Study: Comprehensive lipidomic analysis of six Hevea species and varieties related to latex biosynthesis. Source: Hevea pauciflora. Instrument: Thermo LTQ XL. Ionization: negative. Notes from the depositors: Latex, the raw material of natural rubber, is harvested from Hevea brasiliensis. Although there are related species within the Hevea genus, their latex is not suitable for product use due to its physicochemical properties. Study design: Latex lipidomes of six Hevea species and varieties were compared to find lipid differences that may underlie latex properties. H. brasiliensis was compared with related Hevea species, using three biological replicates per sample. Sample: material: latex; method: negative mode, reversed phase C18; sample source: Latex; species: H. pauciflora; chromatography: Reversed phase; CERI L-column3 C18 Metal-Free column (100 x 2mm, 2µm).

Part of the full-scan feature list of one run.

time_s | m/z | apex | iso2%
2015 | 321.9 | 3.2e3 | -
2016 | 214.9 | 3.1e3 | -
2016 | 434.9 | 2.6e3 | -
2016 | 204.6 | 1.4e3 | -
2017 | 249.1 | 1.5e4 | -
2017 | 210.9 | 3.8e3 | -
2017 | 242.9 | 2.6e3 | -
2021 | 214.9 | 3.3e3 | -
2028 | 544.1 | 2.1e3 | -
2029 | 295.0 | 1.8e3 | -
2030 | 249.1 | 1.6e4 | -
2033 | 642.1 | 4.9e3 | -
2035 | 233.2 | 6.6e3 | -
2039 | 214.9 | 3.2e3 | -
2043 | 250.2 | 2.4e3 | -
2060 | 1146.0 | 2.4e3 | -
2069 | 214.9 | 2.3e3 | -
2090 | 880.4 | 1.9e3 | -
